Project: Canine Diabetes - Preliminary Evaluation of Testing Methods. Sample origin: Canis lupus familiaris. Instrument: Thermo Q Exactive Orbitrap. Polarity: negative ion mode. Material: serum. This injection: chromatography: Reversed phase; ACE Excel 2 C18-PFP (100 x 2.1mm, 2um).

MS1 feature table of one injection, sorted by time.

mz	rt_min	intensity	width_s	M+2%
289.0475	8.45	8.7e4	1	-
314.8829	8.45	3.3e5	4	5
240.0467	8.45	1.1e5	2	-
230.0127	8.46	1.5e5	3	-
203.0828	8.49	1.5e5	2	-
233.0432	8.49	1.4e5	2	-
215.0327	8.49	7.8e4	14	-
170.8709	8.50	2.1e5	3	-
172.8679	8.50	1.3e5	3	-
126.8811	8.50	1.1e5	3	-
164.8361	8.51	5.6e5	2	-
257.9340	8.51	1.4e5	2	13
170.8334	8.51	9.2e4	3	-
114.0194	8.51	4.5e5	2	-
384.0225	8.51	1.8e5	3	-
158.8467	8.51	1.2e5	2	-
232.4524	8.51	7.4e4	2	-
316.0348	8.51	5.6e5	2	3
487.1546	8.51	4.7e5	2	4
322.0517	8.51	4.1e5	2	-
290.0411	8.51	4.0e5	2	32
362.0406	8.51	1.2e5	2	-
71.0131	8.51	1.0e5	2	-
312.0236	8.52	7.6e4	3	-
509.1356	8.52	7.6e4	2	-
184.0978	8.52	3.0e5	2	-
268.9427	8.52	1.1e5	36	-
309.1010	8.52	2.1e5	3	-
546.2009	8.52	7.5e4	2	-
128.8782	8.52	7.1e4	3	-
361.2232	8.53	1.3e5	4	-
107.0501	8.55	1.8e5	2	-
279.9896	8.55	9.6e4	4	-
195.0637	8.56	5.7e5	2	-
257.0343	8.56	1.6e5	2	-
263.0511	8.56	9.5e4	2	-
175.0974	8.57	1.2e5	9	-
344.8933	8.59	2.0e5	4	5
232.0283	8.59	8.3e4	3	-
249.0879	8.60	4.4e5	2	2
283.1185	8.60	1.6e5	4	-
336.0724	8.60	7.5e4	2	-
375.1116	8.60	4.8e5	3	4
309.1016	8.62	9.1e4	3	-
277.0328	8.63	8.1e4	2	-
361.2231	8.63	2.2e5	2	-
251.0131	8.64	4.4e5	3	4
107.0494	8.65	9.4e4	4	-
254.9944	8.66	2.0e5	4	-
260.0538	8.66	8.8e4	2	-
248.0960	8.66	8.7e4	3	-
164.9272	8.69	5.9e5	103	-
361.2231	8.71	5.7e5	3	3
530.2790	8.71	3.6e5	2	10
190.0509	8.72	1.8e5	2	-
172.0405	8.72	1.3e5	2	-
428.0919	8.72	1.2e5	2	-
217.1080	8.73	1.3e5	2	-
233.0429	8.73	1.6e5	2	-
261.1341	8.73	7.7e4	2	-
157.0870	8.73	7.1e4	13	-
158.9785	8.74	1.9e5	105	-
228.9938	8.74	7.9e4	23	-
182.9885	8.75	2.9e5	23	-
330.9804	8.75	2.1e5	3	5
79.9565	8.75	1.4e5	4	-
186.1135	8.75	1.1e5	2	-
96.9592	8.76	2.3e5	4	-
258.9811	8.76	2.0e5	3	34
336.9974	8.76	1.4e5	3	-
330.1015	8.76	8.5e4	4	-
286.0003	8.76	1.0e5	3	-
274.0696	8.77	3.0e5	2	-
185.0720	8.77	1.1e5	3	-
93.0075	8.77	9.4e4	49	-
347.1348	8.77	8.3e4	2	-
336.0400	8.77	8.0e4	2	-
530.2790	8.77	6.2e5	2	8
279.0443	8.78	3.5e5	3	5
166.9243	8.81	2.0e5	103	-
98.0244	8.81	7.6e4	2	-
347.1347	8.82	8.9e4	2	-
185.0818	8.83	7.8e4	2	-
98.0244	8.83	7.2e4	2	-
242.9433	8.84	5.8e5	103	-
217.0175	8.84	7.2e4	3	-
102.9566	8.85	5.0e5	87	-
207.0121	8.85	9.1e4	4	-
200.1291	8.86	2.6e5	2	-
299.0647	8.87	1.5e5	2	-
195.0661	8.87	1.2e5	2	-
201.1132	8.87	8.6e4	3	-
159.1026	8.88	2.3e5	2	-
374.1277	8.88	2.2e5	3	-
203.0019	8.88	1.3e5	4	-
135.0452	8.88	1.2e5	3	-
269.1028	8.88	8.5e4	2	-
98.0245	8.88	8.5e4	7	-
261.1341	8.88	4.3e5	2	-
280.9929	8.88	1.7e5	2	91
236.0927	8.90	5.6e5	2	-
246.0882	8.90	7.5e4	2	-
162.0196	8.91	1.2e5	2	-
153.0193	8.91	5.3e5	7	-
351.1560	8.91	9.4e4	2	-
332.1172	8.92	2.2e5	4	5
218.0821	8.92	7.2e4	2	-
361.2231	8.92	2.0e5	3	-
163.0401	8.93	4.4e5	2	-
514.2841	8.93	1.6e5	2	7
227.0536	8.93	1.6e5	2	-
165.0556	8.94	2.6e5	2	-
291.0907	8.95	1.8e5	4	5
189.1132	8.98	7.3e4	2	-
98.0244	8.98	7.2e4	3	-
530.2790	8.99	1.4e5	2	7
146.9661	9.00	8.1e4	40	-
231.1236	9.00	7.9e4	2	-
119.9470	9.00	1.2e5	50	-
232.9146	9.01	1.0e5	87	-
264.1239	9.03	8.6e4	2	-
197.9631	9.04	9.5e4	49	-
129.9758	9.05	1.4e5	42	-
98.0244	9.05	7.5e4	4	-
244.0589	9.06	1.0e5	3	-
199.0975	9.07	1.1e5	3	-
224.0927	9.07	1.0e5	2	-
453.1766	9.08	1.1e5	2	-
334.1328	9.10	1.3e5	3	-
304.9138	9.11	1.5e5	103	-
149.0243	9.11	7.3e4	18	-
310.9308	9.12	1.2e5	87	-
234.0962	9.14	8.1e4	2	-
299.0648	9.15	9.9e4	2	-
333.1554	9.17	2.0e5	2	-
164.0353	9.17	3.7e5	2	-
92.0250	9.17	1.6e5	46	-
541.2653	9.17	1.2e5	2	-
241.1081	9.18	1.7e5	2	-
387.1659	9.19	1.8e5	2	-
319.1296	9.19	1.2e5	2	-
658.3263	9.19	3.6e5	2	11
313.0806	9.19	2.7e5	2	-
93.0075	9.19	8.4e4	6	-
200.1291	9.20	5.0e5	2	-
243.1235	9.21	1.9e5	2	-
418.1383	9.21	1.8e5	2	-
308.0209	9.21	1.1e5	3	-
159.1026	9.21	9.7e4	6	-
386.1276	9.21	8.0e4	2	27
530.2789	9.22	1.7e5	3	10
277.0667	9.22	1.1e5	2	-
271.0499	9.22	1.9e5	2	-
377.1452	9.23	8.1e4	2	-
347.1243	9.23	1.0e5	3	-
262.0252	9.23	9.6e4	2	34
272.0539	9.24	4.6e5	2	-
512.2683	9.24	4.5e5	2	-
334.0243	9.24	1.2e5	2	-
340.0411	9.24	7.3e4	2	-
218.9789	9.25	4.4e5	4	11
514.2841	9.25	6.1e5	7	8
344.6543	9.27	7.6e4	7	-
145.0870	9.28	5.4e5	3	-
98.0245	9.28	7.9e4	38	-
232.9946	9.30	3.7e5	4	-
660.3420	9.31	1.4e5	3	13
206.9523	9.32	4.0e5	4	36
357.1012	9.32	2.9e5	3	5
259.1185	9.32	8.3e4	3	-
530.2790	9.33	2.7e5	2	10
279.0330	9.34	1.3e5	4	-
88.9876	9.34	1.5e5	2	-
286.0729	9.35	3.0e5	2	4
89.0425	9.35	1.1e5	2	-
243.1236	9.37	9.3e4	3	-
93.0075	9.37	1.0e5	21	-
79.9565	9.37	7.9e4	3	-
88.9876	9.38	2.1e5	1	-
283.9848	9.38	7.9e4	6	-
229.0173	9.38	3.9e5	4	6
200.0926	9.38	1.5e5	3	-
119.0497	9.39	4.6e5	5	-
175.9594	9.39	1.7e5	104	-
328.9647	9.39	1.3e5	4	-
178.9489	9.39	1.1e5	140	-
266.9943	9.39	4.0e5	4	-
334.9816	9.39	1.1e5	4	-
256.9657	9.39	1.0e5	5	-
79.9566	9.40	9.3e4	4	-
411.0730	9.40	8.0e4	3	-
582.2715	9.41	2.6e5	3	10
295.1548	9.41	2.0e5	2	-
88.9876	9.42	3.6e5	1	-
510.2529	9.42	2.5e5	2	-
173.0819	9.43	1.1e5	2	-
274.9801	9.44	8.1e4	4	12
244.9821	9.45	8.2e4	4	-
214.1448	9.45	5.0e5	2	-
343.0855	9.45	1.2e5	4	-
182.9885	9.47	6.4e5	3	-
343.2124	9.47	2.5e5	5	-
228.9939	9.47	1.7e5	3	-
227.0925	9.49	2.3e5	3	-
417.1586	9.51	1.6e5	4	6
411.2387	9.51	1.0e5	2	-
385.1616	9.51	3.6e5	2	4
429.1401	9.51	9.7e4	3	-
201.0226	9.53	2.4e5	5	5
269.1029	9.54	1.6e5	2	-
245.0123	9.55	2.7e5	4	5
530.2790	9.55	2.9e5	3	8
221.0277	9.56	8.6e4	5	-
439.1971	9.56	7.2e4	2	-
88.9877	9.57	2.4e5	6	-
243.1235	9.57	1.1e5	2	-
199.0975	9.58	3.0e5	3	-
512.2684	9.58	2.7e5	4	-
225.0768	9.58	2.2e5	2	-
514.2843	9.59	4.4e5	3	8
104.9537	9.59	1.9e5	87	-
384.1485	9.60	8.1e4	3	-
227.0019	9.61	1.1e5	5	-
357.1012	9.61	1.1e5	6	-
88.9876	9.62	3.5e5	1	-
249.0320	9.63	1.8e5	7	-
194.0457	9.63	3.2e5	2	-
343.2123	9.63	1.1e5	3	-
88.9877	9.64	3.9e5	1	-
453.1765	9.65	1.9e5	2	5
140.9862	9.65	1.3e5	104	-
119.9470	9.65	1.3e5	31	-
170.9443	9.65	8.4e4	86	-
180.8996	9.65	1.0e5	104	-
197.9631	9.65	8.8e4	32	-
93.0074	9.65	8.8e4	9	-
167.1294	9.69	1.2e5	2	-
258.9156	9.69	7.6e4	103	-
159.1026	9.69	3.0e5	3	-
237.1131	9.69	1.5e5	3	-
146.9660	9.69	8.8e4	31	-
88.9877	9.70	4.6e5	2	-
122.0362	9.70	8.8e4	1	-
189.1131	9.71	8.4e4	16	-
205.0538	9.72	9.1e4	4	-
171.1027	9.74	8.6e4	16	-
245.0486	9.74	1.1e5	5	-
88.9877	9.75	5.0e5	1	-
88.0036	9.75	1.1e5	16	-
88.9877	9.79	5.6e5	2	-
190.9284	9.80	6.0e5	105	-
512.2684	9.81	1.2e5	4	-
343.0854	9.83	2.5e5	4	-
243.0330	9.83	1.5e5	4	-
129.9758	9.83	1.5e5	32	-
223.0950	9.85	1.5e5	2	-
274.1117	9.85	1.2e5	3	-
248.9603	9.86	1.8e5	87	-
407.2073	9.88	3.8e5	2	-
247.0102	9.88	1.9e5	5	-
397.1785	9.88	1.7e5	2	28
475.1944	9.88	7.7e4	2	-
214.1448	9.88	2.4e5	2	-
229.0174	9.89	8.4e4	7	-
229.0617	9.90	6.0e5	2	-
151.0400	9.90	1.2e5	2	-
297.0491	9.90	8.2e4	2	-
146.9386	9.91	4.1e5	105	-
192.9284	9.92	7.9e4	43	-
213.0227	9.92	5.7e5	5	-
225.1131	9.92	1.1e5	2	-
88.9876	9.93	5.1e5	8	-
512.2686	9.93	3.7e5	3	-
343.2123	9.93	1.7e5	2	-
336.6568	9.93	1.6e5	9	-
213.1132	9.93	1.3e5	2	-
146.9234	9.94	8.8e4	44	-
226.0270	9.95	1.6e5	2	-
199.0078	9.95	8.9e4	2	-
209.0368	9.96	2.9e5	2	-
305.0882	9.96	1.8e5	1	-
277.0241	9.96	1.5e5	2	-
347.1246	9.96	5.6e5	2	-
241.1081	9.96	1.3e5	2	-
140.0430	9.97	3.8e5	2	-
650.2586	9.97	1.6e5	3	-
572.2428	9.97	2.0e5	3	36
178.0509	9.97	1.6e5	2	-
170.8709	9.97	2.6e5	2	-
172.8677	9.97	1.8e5	2	-
126.8810	9.97	1.5e5	2	-
128.8780	9.97	1.1e5	2	-
644.2424	9.98	2.8e5	2	16
214.1447	9.98	6.1e5	2	-
158.8467	9.98	2.4e5	2	-
170.8332	9.98	9.2e4	3	-
166.8332	9.99	1.3e5	2	-
879.3606	9.99	1.0e5	1	-
109.0406	9.99	4.3e5	4	-
107.0360	9.99	3.0e5	2	-
122.0360	9.99	2.8e5	1	-
145.0520	9.99	2.3e5	1	-
136.0516	9.99	2.0e5	8	-
131.0362	9.99	1.6e5	1	-
134.0360	9.99	1.4e5	1	-
148.0516	9.99	1.3e5	2	-
152.0466	9.99	1.3e5	3	-
130.0410	9.99	1.3e5	4	-
124.0516	9.99	1.3e5	1	-
121.0520	9.99	1.1e5	1	-
113.0355	9.99	1.1e5	6	-
125.0356	9.99	1.0e5	31	-
108.0202	9.99	9.7e4	2	-
141.0309	9.99	9.3e4	2	-
121.0407	9.99	7.8e4	1	-
149.0467	9.99	7.6e4	2	-
255.1600	9.99	8.8e4	2	-
120.0568	9.99	8.8e4	12	-
495.2708	9.99	7.4e4	2	-
175.0622	9.99	7.2e4	1	-
107.0249	10.00	1.0e5	2	-
409.9877	10.00	9.1e4	2	-
651.1396	10.00	1.2e5	2	40
111.0199	10.00	1.0e5	5	-
442.9588	10.00	7.9e4	2	-
309.0074	10.00	5.1e5	5	-
326.1248	10.00	4.2e5	2	-
880.3152	10.00	1.7e5	1	-
886.3343	10.00	1.3e5	2	-
440.9602	10.00	7.7e4	2	-
503.2409	10.00	7.4e4	2	-
349.1095	10.01	6.4e5	3	-
222.1132	10.01	4.2e5	2	-
107.0495	10.01	4.1e5	2	-
378.0949	10.01	2.4e5	2	-
92.0066	10.01	2.3e5	167	-
193.0901	10.01	1.6e5	4	-
376.1069	10.01	1.4e5	2	-
674.3216	10.01	1.1e5	9	-
648.3380	10.01	8.7e4	1	-
651.2141	10.01	8.4e4	2	-
645.1971	10.01	1.9e5	2	-
426.0491	10.01	1.5e5	3	-
98.9955	10.01	7.6e4	2	-
310.0110	10.01	8.2e4	4	-
338.0776	10.02	5.1e5	3	29
228.1602	10.02	3.5e5	2	-
367.2127	10.02	2.9e5	2	-
350.1118	10.02	1.0e5	3	-
416.0937	10.02	3.6e5	3	-
365.0959	10.02	1.6e5	2	-
478.0639	10.02	1.2e5	3	-
173.1182	10.02	4.8e5	3	-
122.0361	10.02	2.7e5	6	-
131.0361	10.02	1.6e5	4	-
319.1297	10.03	6.3e5	2	3
239.0923	10.03	3.1e5	2	-
498.2898	10.04	1.2e5	4	-
211.0974	10.04	9.2e4	3	-
232.1011	10.05	1.9e5	2	5
87.0083	10.06	3.1e5	176	-
347.2437	10.06	2.3e5	2	-
207.0695	10.06	7.3e4	4	-
405.1916	10.07	2.1e5	2	-
158.9785	10.07	1.8e5	84	-
395.1629	10.07	1.7e5	2	30
253.0175	10.08	4.5e5	5	3
379.0831	10.08	9.1e4	4	-
178.0509	10.08	8.4e4	2	-
415.1973	10.08	2.2e5	2	-
257.1394	10.11	8.1e4	3	-
75.0082	10.11	7.5e4	83	-
104.9537	10.11	1.9e5	51	-
166.9243	10.12	1.6e5	51	-
164.9272	10.12	4.7e5	82	-
213.0227	10.12	3.7e5	5	4
244.9947	10.12	2.5e5	5	10
201.1132	10.12	8.2e4	2	-
344.6544	10.13	8.5e4	9	-
690.3165	10.13	1.0e5	8	-
232.9145	10.14	8.4e4	51	-
242.9433	10.15	5.1e5	83	-
276.1273	10.16	1.0e5	4	-
369.2398	10.18	1.1e5	2	-
304.9139	10.19	1.1e5	50	-
146.9611	10.22	1.7e5	83	-
310.9309	10.22	1.1e5	50	-
178.9489	10.22	1.0e5	83	-
498.2895	10.23	6.2e5	5	8
88.9877	10.23	4.5e5	26	-
98.0245	10.23	8.9e4	31	-
347.2437	10.24	2.0e5	2	-
494.2582	10.24	1.4e5	3	-
159.1026	10.24	1.1e5	5	-
213.1132	10.27	9.5e4	4	-
187.0975	10.27	8.8e4	3	-
138.0197	10.27	2.9e5	4	-
120.0567	10.27	1.1e5	83	-
136.0516	10.28	1.9e5	29	-
110.0359	10.28	1.3e5	77	-
